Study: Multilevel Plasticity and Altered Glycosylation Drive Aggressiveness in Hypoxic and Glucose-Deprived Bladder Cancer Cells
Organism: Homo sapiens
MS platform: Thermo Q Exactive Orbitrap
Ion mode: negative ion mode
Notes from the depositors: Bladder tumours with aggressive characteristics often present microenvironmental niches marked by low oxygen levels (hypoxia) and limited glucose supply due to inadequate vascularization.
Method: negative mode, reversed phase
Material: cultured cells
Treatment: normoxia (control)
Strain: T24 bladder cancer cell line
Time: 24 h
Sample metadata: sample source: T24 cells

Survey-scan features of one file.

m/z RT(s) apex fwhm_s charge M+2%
256.9559 3 1.1e6 36 - -
178.9776 9 2.3e7 36 1 2
150.9823 9 8.7e6 36 - -
228.9606 9 3.5e6 36 - -
206.9729 9 1.9e6 36 - -
152.9780 9 1.3e6 38 - -
191.9462 10 1.3e6 40 - -
189.9315 16 1.3e6 39 - -
195.9680 16 9.9e5 36 - -
291.8847 17 9.3e5 40 - -
241.8995 26 3.4e6 40 - -
189.8580 26 2.0e6 38 - -
197.9023 26 1.8e6 42 - -
216.8773 26 1.7e6 39 - -
308.8652 26 1.2e6 38 - -
163.9284 26 7.6e5 39 - -
180.9732 26 7.3e5 38 - -
240.9114 27 1.7e6 39 - -
153.8995 27 8.7e5 39 - -
145.9412 27 8.5e5 39 - -
250.9084 27 7.9e5 36 - -
102.9479 30 8.8e5 39 - -
174.9559 35 9.3e6 42 - -
190.9284 35 6.4e6 39 - -
214.8803 35 5.2e6 39 - -
146.9381 35 4.9e6 39 - -
224.9092 35 4.1e6 40 - -
197.8899 35 2.8e6 39 - -
207.9190 35 2.0e6 40 - -
215.8688 35 1.1e6 40 - -
196.8849 35 9.6e5 39 - -
199.8869 35 9.3e5 39 - -
168.8867 35 8.5e5 39 - -
164.9269 35 8.2e5 40 - -
96.9591 37 3.4e6 43 - -
239.9037 38 2.2e6 42 - -
276.9149 38 9.7e5 7 1 -
158.9781 39 1.1e7 7 1 14
207.9313 39 7.7e6 43 - -
197.8523 39 3.7e6 4 - -
